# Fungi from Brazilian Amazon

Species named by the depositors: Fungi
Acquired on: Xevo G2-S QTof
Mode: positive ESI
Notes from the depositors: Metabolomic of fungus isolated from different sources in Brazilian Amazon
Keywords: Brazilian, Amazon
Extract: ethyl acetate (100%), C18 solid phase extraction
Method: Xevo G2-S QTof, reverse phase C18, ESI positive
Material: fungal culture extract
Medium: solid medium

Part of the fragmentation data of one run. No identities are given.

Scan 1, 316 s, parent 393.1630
Faint [0-5%]: m/z 182.1110 210.1039 360.1141 360.1338 375.1256 375.1436 375.1673 376.1694 378.1610
Intense [25-100%]: m/z 393.1595

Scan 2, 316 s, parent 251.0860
Moderate [5-25%]: m/z 103.0550 105.0654 105.0703 106.0687 107.0776 117.0722 128.0504 129.0657 133.0545 147.0361 152.0617 159.0791 161.0608 162.0572 162.0661 175.0217 175.0410 205.0757 205.0835
Intense [25-100%]: m/z 105.0601 107.0482 115.0479 115.0570 116.0587 117.0619 119.0460 119.0786 120.0509 128.0583 133.0634 144.0498 175.0328 185.0170 203.0271 203.0354 204.0402

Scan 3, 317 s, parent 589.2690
Faint [0-5%]: m/z 233.0745 375.1353 395.1715
Moderate [5-25%]: m/z 360.1285 375.1577
Intense [25-100%]: m/z 393.1617 394.1653

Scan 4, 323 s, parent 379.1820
Faint [0-5%]: m/z 324.1074 362.1382
Moderate [5-25%]: m/z 338.1117 347.1044 347.1278 349.0988 349.1161 350.1024 350.1218
Intense [25-100%]: m/z 337.1087 346.1207 361.1437

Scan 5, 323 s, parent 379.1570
Faint [0-5%]: m/z 266.0987 279.0977 317.1210 333.1233 351.1133 351.1322
Moderate [5-25%]: m/z 280.1119 293.1177 294.0931 303.1063 309.1064 309.1247 310.1188 322.1232 323.0951 324.0995 325.1104 337.0956 338.1145 345.1012 345.1227 348.1331 349.0940 349.1228 350.1099 379.1609
Intense [25-100%]: m/z 337.1118 346.1199 347.1234 349.1080

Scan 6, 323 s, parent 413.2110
Moderate [5-25%]: m/z 139.0801 168.0753
Intense [25-100%]: m/z 167.0701 247.0955

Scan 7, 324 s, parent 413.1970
Faint [0-5%]: m/z 123.0744 140.0787 168.0733 247.0867 247.1028 369.1725 395.1791 395.1965 397.1713
Moderate [5-25%]: m/z 139.0741 167.0693
Intense [25-100%]: m/z 413.1956

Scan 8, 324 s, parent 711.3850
Faint [0-5%]: m/z 123.0816 139.0697 167.0680 167.0760 217.0957 218.1248 219.0980 219.1138 251.1022 348.1508 393.1438 393.1774 419.2015 420.2173 420.2546 421.2475 447.2086 465.2460 518.2930 518.3229 542.3278 564.2614 564.3456 565.2838 566.2997 695.3383 697.2809
Moderate [5-25%]: m/z 139.0776 218.1117 419.2255 419.2466 420.2362 564.2888 564.3174 565.3205
Intense [25-100%]: m/z 711.3945

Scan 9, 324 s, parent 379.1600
Faint [0-5%]: m/z 303.1078 321.1187 324.1045 345.1286 351.1083
Moderate [5-25%]: m/z 279.0923 279.1095 280.1035 294.0872 309.0916 322.1099 322.1287 323.0791 323.0981 324.0920 325.1083 333.1034 333.1225 337.0877 338.1066 338.1233 345.1080 347.1265 348.1314 350.1041 350.1250 351.1275
Intense [25-100%]: m/z 309.1153 337.1119 346.1209 349.1088

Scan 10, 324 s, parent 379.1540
Intense [25-100%]: m/z 379.1575

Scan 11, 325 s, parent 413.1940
Faint [0-5%]: m/z 123.0788 140.0817 168.0713 247.0873 247.1118 395.1956 397.1724
Moderate [5-25%]: m/z 247.0979
Intense [25-100%]: m/z 139.0755 167.0706 413.1988

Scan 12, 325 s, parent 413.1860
Faint [0-5%]: m/z 247.1123 336.1320 351.1681 363.1621 369.1472 377.1672
Moderate [5-25%]: m/z 111.0817 121.0665 123.0824 140.0797 167.0650 247.0968 341.1433 354.1490 362.1434 362.1625 368.1444 368.1772 369.1644 369.1832 370.1844 395.1732 396.1950
Intense [25-100%]: m/z 139.0759 353.1415 395.1965

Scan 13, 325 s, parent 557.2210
Moderate [5-25%]: m/z 360.1279 360.1511 375.1548 375.1759
Intense [25-100%]: m/z 393.1758 394.1795

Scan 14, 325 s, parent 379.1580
Intense [25-100%]: m/z 346.1136 346.1322 361.1249 361.1440

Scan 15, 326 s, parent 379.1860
Faint [0-5%]: m/z 324.0864 338.1204 351.0986 362.1510
Moderate [5-25%]: m/z 333.1060 338.1012 339.0999 339.1187 339.1344 347.1008 347.1096 347.1274 348.1414 349.1135 349.1432 350.1065 351.1226 352.1202 361.1273 361.1481 363.1403 363.1615
Intense [25-100%]: m/z 337.1042 346.1169 348.1233

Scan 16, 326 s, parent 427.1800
Faint [0-5%]: m/z 309.0576 334.1104 363.1285
Moderate [5-25%]: m/z 191.0654 306.0884 307.0921 309.0704 309.0815 312.0754 312.0957 321.1079 325.1134 333.0992 333.1226 337.1036 341.1331 348.1150 349.1086 349.1222 349.1413 351.1005 351.1133 351.1275 352.1136 352.1318 363.1494 363.1685 364.1688 381.1496 382.1753 409.1598
Intense [25-100%]: m/z 311.0896 339.1204 340.1252 348.1351 381.1718

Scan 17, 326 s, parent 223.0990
Faint [0-5%]: m/z 177.0961 195.0898 195.1081
Moderate [5-25%]: m/z 141.9555 169.1113 177.0872 183.1379 195.0988 206.0775 206.0939
Intense [25-100%]: m/z 169.1216 205.0816

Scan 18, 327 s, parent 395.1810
Faint [0-5%]: m/z 295.0894 317.1316 320.1211 321.1031 323.1054 333.1335 339.1277 351.1285 362.1361
Moderate [5-25%]: m/z 295.1063 310.1051 310.1233 317.1141 319.1082 319.1265 319.1413 321.1228 322.1253 333.1439 333.1585 337.1471 351.1483 351.1629 351.1762 352.1574 365.1503 381.1764
Intense [25-100%]: m/z 309.1005 309.1184 318.1269

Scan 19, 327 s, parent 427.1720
Faint [0-5%]: m/z 235.0824 235.0995 235.1076 395.1638 397.1550 397.1741 409.1530 415.7265
Intense [25-100%]: m/z 427.1757

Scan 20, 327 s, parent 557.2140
Faint [0-5%]: m/z 251.0908 438.2457
Moderate [5-25%]: m/z 393.1489 394.1580
Intense [25-100%]: m/z 393.1740 394.1805

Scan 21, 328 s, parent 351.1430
Moderate [5-25%]: m/z 165.0543 310.0799 311.0932 318.0780 318.0940 337.1001 340.1260 349.1323
Intense [25-100%]: m/z 309.0726 333.1094 339.1183 348.1317

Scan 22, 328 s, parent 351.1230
Faint [0-5%]: m/z 309.0579 309.0770 318.0734 318.0925 321.0609 321.0837 322.0740 323.1000 335.1256 337.1025 337.1186
Moderate [5-25%]: m/z 333.1098
Intense [25-100%]: m/z 351.1198

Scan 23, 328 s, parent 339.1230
Faint [0-5%]: m/z 307.1026 311.1415
Moderate [5-25%]: m/z 102.0328 310.0663 310.0808 310.0941 311.1237 323.0798 323.1000 324.0994
Intense [25-100%]: m/z 309.0622 309.0782

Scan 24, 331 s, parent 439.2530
Faint [0-5%]: m/z 424.7460
Moderate [5-25%]: m/z 235.0906 235.1021 414.6970 415.7071 415.7331 424.2021 424.7204
Intense [25-100%]: m/z 414.7237 415.2224 423.7145 423.7366 424.2284

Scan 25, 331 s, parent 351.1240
Moderate [5-25%]: m/z 233.0852 295.0760 321.0781 324.1519 335.0972
Intense [25-100%]: m/z 309.0685 318.0751 318.0938 323.0829 333.0954 333.1110 333.1246 335.1301 337.0875 337.1009 337.1118

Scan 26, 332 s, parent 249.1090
Faint [0-5%]: m/z 205.0784 205.0911 207.0965 207.1104 231.1051 234.0765 234.0931
Intense [25-100%]: m/z 233.0808 249.1121

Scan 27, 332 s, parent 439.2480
Faint [0-5%]: m/z 236.1085 409.2072 409.2282 424.2305
Moderate [5-25%]: m/z 146.1167 193.0873 205.0890 236.0951 391.1869 391.2129 423.7298
Intense [25-100%]: m/z 235.0967

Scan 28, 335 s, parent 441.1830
Moderate [5-25%]: m/z 353.1350 362.1494 363.1555 377.1802 381.1687 441.1787
Intense [25-100%]: m/z 395.1838 396.1877

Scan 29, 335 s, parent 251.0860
Moderate [5-25%]: m/z 105.0625 107.0424 107.0849 119.0434 120.0547 128.0653 129.0636 131.0471 133.0547 133.0596 133.0665 135.0413 141.0612 144.0577 161.0606 185.0251 204.0342 205.0711 205.0809
Intense [25-100%]: m/z 105.0709 107.0482 115.0468 115.0557 116.0592 117.0691 119.0504 119.0839 128.0579 131.0850 147.0444 148.0496 162.0671 175.0352 203.0200 203.0326 205.0907

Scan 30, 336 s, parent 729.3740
Faint [0-5%]: m/z 265.1630 432.4331 713.4001 714.2925
Moderate [5-25%]: m/z 220.0870 220.1028 366.1805 393.1514 511.2764 511.3063 564.3034 711.3661 711.4036 713.2137 713.2792
Intense [25-100%]: m/z 219.0840 219.0971 219.1091
